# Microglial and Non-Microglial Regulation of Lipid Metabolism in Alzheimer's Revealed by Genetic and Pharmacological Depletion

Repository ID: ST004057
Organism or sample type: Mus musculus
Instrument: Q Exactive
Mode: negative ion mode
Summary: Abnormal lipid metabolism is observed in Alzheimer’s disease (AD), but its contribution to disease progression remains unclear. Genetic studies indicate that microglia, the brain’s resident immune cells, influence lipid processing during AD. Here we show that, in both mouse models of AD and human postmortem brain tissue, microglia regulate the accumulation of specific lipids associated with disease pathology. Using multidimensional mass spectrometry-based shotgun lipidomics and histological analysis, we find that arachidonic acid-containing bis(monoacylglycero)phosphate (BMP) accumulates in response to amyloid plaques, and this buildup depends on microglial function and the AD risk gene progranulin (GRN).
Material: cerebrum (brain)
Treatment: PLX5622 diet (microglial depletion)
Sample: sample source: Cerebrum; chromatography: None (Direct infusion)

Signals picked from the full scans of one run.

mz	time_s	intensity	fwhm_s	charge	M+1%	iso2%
655.549	35	5.3e4	6	-	-	-
599.377	35	5.1e4	3	-	-	-
745.500	35	4.9e4	10	-	-	-
875.927	35	4.0e4	4	-	-	-
721.479	35	3.8e4	4	-	-	-
660.952	36	5.3e4	14	-	-	-
840.528	36	5.1e4	5	-	-	-
797.438	37	4.8e4	3	-	-	-
611.284	37	4.7e4	3	-	-	-
686.518	38	5.0e4	9	-	-	-
916.652	38	4.7e4	4	-	-	-
690.386	39	4.3e4	5	-	-	-
976.926	41	5.0e4	8	-	-	-
604.313	41	4.2e4	4	-	-	-
712.369	41	4.0e4	6	-	-	-
727.526	42	4.7e4	10	-	-	-
675.940	42	4.7e4	8	-	-	-
856.928	43	4.9e4	11	-	-	-
938.808	44	4.1e4	4	-	-	-
904.944	44	4.0e4	5	-	-	-
822.524	44	4.5e4	7	-	-	-
721.479	44	4.1e4	6	-	-	-
917.536	45	5.0e4	5	-	-	-
813.581	45	4.8e4	6	-	-	-
745.500	45	4.0e4	5	-	-	-
586.322	46	4.4e4	5	-	-	-
587.501	47	5.1e4	4	-	-	-
918.831	47	4.9e4	4	-	-	-
587.369	47	4.7e4	4	-	-	-
810.942	47	4.6e4	5	-	-	-
599.377	47	4.4e4	6	-	-	-
624.299	47	4.4e4	5	-	-	-
611.283	48	4.5e4	4	-	-	-
657.484	48	4.1e4	5	-	-	-
988.840	48	5.3e4	3	-	-	-
582.516	48	5.1e4	10	-	-	-
725.937	48	4.8e4	2	-	-	-
692.528	48	4.5e4	4	-	-	-
644.957	48	3.8e4	9	-	-	-
790.499	49	4.9e4	10	-	-	-
775.530	50	4.7e4	5	-	-	-
783.476	50	5.0e4	10	-	-	-
718.401	50	5.0e4	23	-	-	-
770.528	50	4.5e4	3	-	-	-
790.478	50	4.5e4	3	-	-	-
594.289	50	4.4e4	4	-	-	-
713.546	51	3.7e4	5	-	-	-
604.313	52	5.2e4	5	-	-	-
617.329	52	4.0e4	6	-	-	-
625.942	53	4.4e4	14	-	-	-
563.118	55	3.1e4	3	-	-	-
875.927	55	4.5e4	10	-	-	-
571.289	56	5.3e4	7	-	-	-
893.534	56	5.1e4	7	-	-	-
776.940	56	4.6e4	13	-	-	-
567.948	56	4.6e4	4	-	-	-
588.322	56	4.3e4	4	-	-	-
810.943	56	3.7e4	7	-	-	-
902.544	56	3.6e4	4	-	-	-
790.478	57	3.4e4	3	-	-	-
856.605	57	4.0e4	5	-	-	-
675.940	57	3.8e4	3	-	-	-
864.615	58	4.5e4	4	-	-	-
794.947	58	3.7e4	7	-	-	-
988.841	59	5.3e4	5	-	-	-
573.328	59	5.0e4	9	-	-	-
974.551	59	4.3e4	4	-	-	-
710.948	60	5.3e4	3	-	-	-
624.299	60	4.9e4	5	-	-	-
823.559	60	4.8e4	6	-	-	-
565.437	60	4.8e4	7	-	-	-
679.405	60	4.7e4	9	-	-	-
853.576	60	4.7e4	4	-	-	-
567.533	60	4.5e4	7	-	-	-
782.533	60	5.1e4	10	-	-	-
801.545	60	5.1e4	7	-	-	-
587.501	60	4.4e4	9	-	-	-
657.532	61	3.9e4	3	-	-	-
696.478	61	4.4e4	4	-	-	-
875.926	62	4.8e4	6	-	-	-
983.810	63	5.0e4	7	-	-	-
821.854	63	3.4e4	10	-	-	-
563.118	64	5.2e4	6	-	-	-
657.484	64	4.5e4	8	-	-	-
755.374	64	4.2e4	4	-	-	-
862.234	64	4.5e4	8	-	-	-
747.496	65	5.3e4	14	-	-	-
696.335	65	5.1e4	3	-	-	-
645.387	65	4.9e4	3	-	-	-
682.444	65	4.7e4	21	-	-	-
974.552	65	4.7e4	3	-	-	-
998.829	65	4.2e4	5	-	-	-
604.252	65	4.0e4	3	-	-	-
912.565	65	3.7e4	5	-	-	-
594.289	65	5.1e4	8	-	-	-
986.931	66	3.7e4	5	-	-	-
918.489	66	4.9e4	7	-	-	-
817.500	66	4.7e4	8	-	-	-
846.526	69	5.0e4	17	-	-	-
844.640	69	4.8e4	8	-	-	-
908.535	69	4.4e4	6	-	-	-
903.640	70	4.2e4	5	-	-	-
880.568	70	5.2e4	6	-	-	-
783.498	70	4.7e4	3	-	-	-
842.452	70	3.9e4	7	-	-	-
563.118	71	5.0e4	15	-	-	-
956.921	71	4.8e4	5	-	-	-
722.338	72	5.1e4	4	-	-	-
587.501	72	4.0e4	5	-	-	-
696.335	73	5.2e4	6	-	-	-
974.552	73	5.1e4	18	-	-	-
806.528	73	5.1e4	4	-	-	-
790.499	73	4.9e4	4	-	-	-
624.299	73	3.7e4	3	-	-	-
777.509	74	5.2e4	7	-	-	-
649.277	74	4.8e4	4	-	-	-
904.945	75	5.1e4	8	-	-	-
770.950	75	4.0e4	5	-	-	-
770.527	76	4.9e4	7	-	-	-
752.551	76	4.8e4	5	-	-	-
819.534	76	4.7e4	12	-	-	-
601.360	76	4.5e4	5	-	-	-
890.929	76	5.1e4	6	-	-	-
917.853	76	4.8e4	10	-	-	-
584.416	76	4.7e4	11	-	-	-
798.643	76	4.5e4	14	-	-	-
821.854	76	4.5e4	6	-	-	-
802.956	76	4.4e4	4	-	-	-
891.594	76	4.4e4	4	-	-	-
610.955	77	5.3e4	10	-	-	-
602.426	77	5.1e4	24	-	-	-
914.581	77	5.0e4	24	-	-	-
729.542	77	5.3e4	14	-	-	-
836.941	77	5.0e4	9	-	-	-
875.609	77	4.3e4	6	-	-	-
783.435	77	3.8e4	5	-	-	-
722.338	78	5.0e4	6	-	-	-
685.542	78	4.8e4	5	-	-	-
657.484	78	4.5e4	6	-	-	-
885.593	78	4.5e4	5	-	-	-
755.444	78	4.4e4	10	-	-	-
736.438	79	4.8e4	6	-	-	-
602.426	81	4.2e4	7	-	-	-
692.907	81	4.0e4	4	-	-	-
643.289	81	4.5e4	7	-	-	-
645.387	81	3.8e4	9	-	-	-
884.599	82	4.6e4	10	-	-	-
797.439	82	4.6e4	17	-	-	-
834.618	82	4.5e4	5	-	-	-
655.292	82	4.7e4	4	-	-	-
793.499	82	4.5e4	5	-	-	-
885.596	82	4.3e4	5	-	-	-
844.640	82	4.3e4	4	-	-	-
580.336	82	4.2e4	4	-	-	-
558.312	82	4.2e4	11	-	-	-
938.808	82	3.7e4	6	-	-	-
841.565	83	5.2e4	5	-	-	-
831.536	83	4.7e4	3	-	-	-
712.368	83	4.7e4	6	-	-	-
631.345	83	4.3e4	7	-	-	-
711.978	84	4.9e4	4	-	-	-
675.485	84	4.4e4	8	-	-	-
685.543	84	5.1e4	5	-	-	-
746.468	84	4.7e4	5	-	-	-
553.278	84	3.9e4	3	-	-	-
643.445	84	3.4e4	5	-	-	-
573.328	85	3.6e4	7	-	-	-
574.954	85	3.4e4	4	-	-	-
858.925	85	4.7e4	5	-	-	-
770.527	85	4.3e4	5	-	-	-
799.536	85	3.6e4	3	-	-	-
937.938	85	3.2e4	4	-	-	-
819.533	86	3.7e4	4	-	-	-
675.399	86	3.6e4	4	-	-	-
844.640	87	5.1e4	4	-	-	-
560.453	88	4.7e4	10	-	-	-
784.511	88	4.4e4	8	-	-	-
954.839	88	3.2e4	8	-	-	-
884.599	88	3.2e4	5	-	-	-
817.533	88	2.9e4	4	-	-	-
657.532	88	4.5e4	15	-	-	-
624.299	88	3.9e4	7	-	-	-
889.559	88	3.6e4	11	-	-	-
696.335	89	5.1e4	13	-	-	-
617.329	89	5.0e4	14	-	-	-
746.486	89	5.0e4	9	-	-	-
729.542	89	4.4e4	12	-	-	-
863.431	89	3.4e4	6	-	-	-
710.351	90	4.3e4	8	-	-	-
610.955	90	3.7e4	7	-	-	-
808.352	90	3.6e4	2	-	-	-
870.619	90	4.8e4	8	-	-	-
703.516	90	4.2e4	5	-	-	-
657.484	90	3.3e4	6	-	-	-
714.497	91	4.6e4	5	-	-	-
610.449	91	3.6e4	5	-	-	-
902.949	91	2.7e4	3	-	-	-
771.476	92	4.8e4	16	-	-	-
858.925	92	4.5e4	5	-	-	-
660.386	92	4.3e4	14	-	-	-
